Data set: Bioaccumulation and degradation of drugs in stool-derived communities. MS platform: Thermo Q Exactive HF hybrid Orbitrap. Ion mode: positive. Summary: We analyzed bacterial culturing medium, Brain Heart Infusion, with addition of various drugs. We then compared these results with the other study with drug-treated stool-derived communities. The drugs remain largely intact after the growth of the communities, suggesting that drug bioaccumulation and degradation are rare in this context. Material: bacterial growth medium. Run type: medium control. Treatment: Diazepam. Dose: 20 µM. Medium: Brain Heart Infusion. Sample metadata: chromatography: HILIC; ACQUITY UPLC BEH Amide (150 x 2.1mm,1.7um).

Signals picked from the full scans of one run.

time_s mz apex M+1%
179 558.325 1.0e6 -
179 477.751 8.7e5 -
179 493.179 7.6e5 -
179 402.235 7.3e5 -
179 633.345 6.6e5 -
179 219.147 6.0e5 -
179 64.033 5.9e5 -
179 129.121 5.8e5 -
179 80.050 5.1e5 -
179 82.066 4.2e5 -
179 604.296 3.9e5 -
180 321.141 3.7e6 -
180 90.055 3.3e6 -
180 213.098 2.9e6 -
180 319.198 2.7e6 -
180 391.146 2.3e6 -
180 318.130 2.2e6 -
180 262.103 1.9e6 -
180 375.199 1.8e6 -
180 522.765 1.8e6 68
180 662.823 1.4e6 92
180 314.146 1.2e6 -
180 416.226 1.2e6 -
180 260.053 1.1e6 -
180 534.253 9.1e5 -
180 257.179 8.7e5 -
180 447.256 8.2e5 -
180 384.207 7.5e5 -
180 695.342 7.0e5 92
180 225.645 6.4e5 -
180 267.157 6.2e5 -
180 120.607 6.0e5 -
180 330.177 5.1e5 -
180 347.193 3.7e6 15
180 266.179 3.3e6 25
180 319.161 1.9e6 12
180 219.134 1.6e6 -
180 222.656 1.5e6 -
180 416.298 1.4e6 -
180 473.272 1.4e6 -
180 221.077 1.3e6 -
180 489.267 1.2e6 -
180 578.796 1.2e6 73
180 523.753 1.1e6 54
180 662.318 1.0e6 -
180 226.082 8.0e5 -
180 233.125 7.9e5 -
180 406.157 7.0e5 -
180 376.146 6.9e5 -
180 461.273 6.2e5 -
180 322.154 6.2e5 -
180 418.229 6.1e5 -
180 287.148 5.7e5 -
180 340.198 4.7e5 -
180 458.237 4.3e5 -
180 464.199 3.6e5 -
180 503.282 3.5e5 -
180 211.642 3.5e5 -
180 62.039 3.5e5 -
180 208.653 3.2e6 19
180 333.188 1.9e6 17
180 251.167 1.9e6 25
180 388.292 1.7e6 20
180 194.650 1.7e6 15
180 294.148 1.6e6 -
180 230.168 8.5e5 -
180 349.207 5.9e5 -
180 291.174 5.8e5 -
180 445.314 5.0e5 -
180 588.293 4.3e5 -
180 311.688 3.9e5 -
180 418.243 3.6e5 -
181 305.182 4.0e6 14
181 270.120 3.3e6 10
181 649.820 2.1e6 70
181 338.513 2.0e6 54
181 361.183 2.0e6 -
181 467.741 1.8e6 42
181 346.209 1.2e6 -
181 163.108 1.1e6 -
181 473.345 8.9e5 -
181 244.172 7.8e5 -
181 405.210 7.4e5 -
181 654.358 7.3e5 32
181 374.215 7.1e5 -
181 429.246 6.3e5 -
181 287.244 5.5e5 -
181 418.205 5.3e5 -
181 349.217 5.3e5 60
181 459.329 4.8e5 -
181 256.645 4.7e5 -
181 377.130 4.4e6 15
181 277.151 1.3e6 -
181 215.648 1.3e6 -
181 377.203 9.5e5 -
181 409.735 7.6e5 42
181 237.176 7.6e5 -
181 244.124 6.6e5 -
181 363.199 6.6e5 -
181 315.688 5.7e5 -
181 525.315 5.7e5 26
181 279.677 5.5e5 -
181 803.377 5.3e5 -
181 448.240 5.2e5 -
181 434.239 5.1e5 -
181 287.681 5.1e5 -
181 323.200 5.0e5 -
181 294.677 4.5e5 -
181 459.256 4.4e5 -
181 342.141 4.1e5 -
181 287.673 4.1e5 -
181 298.685 3.9e5 -
181 483.930 3.9e5 -
181 250.171 3.8e5 -
181 245.174 3.7e5 -
182 387.713 2.8e6 34
182 199.132 2.0e6 22
182 404.227 1.5e6 38
182 551.231 1.4e6 22
182 205.118 1.4e6 -
182 271.104 1.2e6 -
182 376.219 1.1e6 -
182 360.199 8.1e5 -
182 618.309 7.8e5 -
182 273.174 7.3e5 -
182 287.177 6.9e5 -
182 238.155 4.9e5 -
182 373.683 4.6e5 -
182 321.208 4.0e5 -
182 542.773 3.5e5 -
182 591.294 4.7e6 69
182 290.146 3.7e6 8
182 289.162 3.4e6 13
182 325.148 2.0e6 20
182 201.645 1.8e6 19
182 374.276 1.6e6 22
182 335.193 1.4e6 20
182 213.207 1.2e6 -
182 187.642 1.2e6 -
182 526.773 9.7e5 56
182 252.163 9.5e5 -
182 332.193 9.3e5 -
182 414.217 9.1e5 42
182 402.283 8.9e5 -
182 383.240 8.1e5 25
182 258.679 7.3e5 -
182 489.115 7.1e5 -
182 391.194 7.1e5 -
182 366.212 5.8e5 35
182 272.682 5.4e5 -
182 512.247 4.6e5 -
182 307.205 4.5e5 -
182 369.735 4.1e5 -
182 405.198 3.9e5 -
182 292.163 3.8e5 -
182 98.594 3.8e5 -
182 390.210 3.8e5 -
182 286.685 3.8e5 -
182 308.200 3.7e5 -
182 419.189 3.6e5 -
182 434.223 3.5e5 -
183 404.214 4.2e6 17
183 517.335 3.3e6 28
183 518.265 2.5e6 51
183 362.204 2.0e6 -
183 146.165 1.8e6 -
183 363.188 1.6e6 15
183 295.150 1.3e6 -
183 237.164 9.4e5 22
183 432.220 8.1e5 -
183 623.216 6.5e5 -
183 319.173 5.3e5 -
183 408.209 5.3e5 -
183 433.240 5.1e5 -
183 309.695 4.7e5 -
183 314.201 4.1e5 -
183 419.213 3.6e5 -
183 230.156 3.4e5 -
183 347.168 3.4e5 -
183 266.166 1.5e6 25
183 380.203 1.1e6 24
183 252.169 8.6e5 -
183 391.182 8.1e5 -
183 238.166 7.5e5 -
183 401.263 5.3e5 -
183 476.711 4.5e5 -
183 410.213 4.3e5 -
183 389.214 3.8e5 -
183 533.616 3.6e5 -
183 349.172 2.3e6 18
183 390.198 1.6e6 -
183 173.134 1.1e6 -
183 401.896 7.3e5 46
183 377.167 7.0e5 -
183 551.195 6.8e5 -
183 518.247 6.5e5 35
183 515.264 5.8e5 48
183 280.673 4.3e5 -
183 265.674 4.3e5 -
183 250.159 4.0e5 -
183 388.713 3.6e5 -
183 293.136 3.6e5 -
183 243.151 3.5e5 -
183 321.177 3.4e5 -
184 491.788 2.1e6 49
184 259.627 1.5e6 27
184 200.637 7.3e5 -
184 300.198 6.6e5 32
184 485.974 4.4e5 68
184 308.159 3.8e5 -
184 301.685 3.5e5 -
184 328.194 9.7e5 44
184 420.715 7.4e5 46
184 484.781 5.0e5 37
184 587.309 4.6e5 -
184 343.845 3.7e5 56
185 151.035 1.1e6 11
185 156.593 5.9e5 -
185 373.178 3.7e5 -
185 118.065 1.4e6 -
185 142.590 9.0e5 -
185 380.217 8.5e5 56
185 187.629 8.3e5 -
185 201.632 4.7e5 -
186 477.772 4.9e5 37
186 173.626 4.6e5 27
186 261.037 4.3e5 -
186 202.635 4.1e5 -
186 374.251 3.4e5 -
186 143.597 3.4e5 -
186 166.114 1.5e6 13
186 352.118 9.9e5 -
186 152.111 8.7e5 12
186 346.245 6.8e5 13
186 216.632 4.3e5 -
186 216.140 3.4e5 -
186 275.208 3.7e6 12
186 303.214 2.5e6 14
186 312.178 5.7e5 -
186 376.256 4.3e5 22
187 266.658 1.4e6 20
187 532.309 5.6e5 -
187 412.230 5.2e5 -
187 90.055 3.0e6 -
187 362.240 3.5e5 -
188 357.693 8.6e5 34
188 380.235 4.5e5 52
189 322.175 6.0e5 36
189 426.223 1.0e6 50
189 118.065 1.7e6 -
190 390.704 2.1e6 37
190 260.805 4.4e5 38
190 308.218 3.4e5 -
191 86.060 1.0e6 -
192 116.071 2.6e6 -
192 72.081 2.3e6 -
192 129.139 4.9e5 -
193 81.017 6.2e5 -
193 72.081 2.2e6 -
194 74.097 1.6e6 -
194 114.092 1.0e6 -
194 116.071 2.5e6 -
194 72.081 2.4e6 -
195 141.959 1.1e6 5
196 203.223 4.5e5 -
198 72.081 2.3e6 -
198 167.013 9.2e5 6
198 60.045 1.2e6 -
198 125.986 1.0e6 -
199 84.960 3.3e5 -
199 426.724 3.5e5 30
199 114.092 1.1e6 -
200 116.071 2.2e6 -
200 118.065 2.3e6 10
200 214.101 4.5e5 -
200 214.099 4.2e5 -
201 60.045 1.4e6 -
201 426.223 8.0e5 -
201 95.049 6.6e5 -
202 72.081 2.3e6 -
202 74.097 1.8e6 -
203 118.065 2.2e6 -
203 81.017 8.2e5 -
203 88.112 5.0e5 -
203 159.969 4.6e5 -
203 214.080 4.2e5 -
203 86.060 1.2e6 -
203 113.964 4.2e5 -
203 80.025 4.0e5 -
204 215.016 3.8e5 -
204 100.076 1.3e6 -
204 114.092 1.3e6 -
205 107.071 9.7e5 -
206 72.081 2.2e6 -
206 60.045 1.3e6 -
206 88.112 5.0e5 -
207 118.065 2.3e6 -
207 214.101 4.0e5 -
208 116.071 2.1e6 -
209 61.040 1.2e6 -
210 104.071 1.2e6 -
212 116.071 2.0e6 -
212 74.097 1.5e6 -
213 100.076 1.1e6 -
213 86.060 9.0e5 -
213 104.071 1.2e6 -
213 214.085 9.1e5 -
214 182.985 2.6e6 -
214 72.081 2.1e6 -
214 116.071 1.9e6 -
215 61.040 1.1e6 -
215 88.112 6.3e5 -
217 118.065 1.9e6 -
217 132.106 3.5e5 -
217 104.071 1.2e6 -
217 100.076 1.1e6 -
218 72.081 2.2e6 -
219 60.045 1.5e6 -
219 680.481 3.4e5 40
223 124.087 1.0e6 -
223 86.097 4.8e6 -
223 116.071 1.9e6 -
223 84.081 6.8e5 -
224 118.065 2.0e6 -
225 60.045 2.0e6 -
225 72.081 1.9e6 -
226 102.128 1.4e6 -
227 166.097 5.1e5 -
227 84.081 8.8e5 -
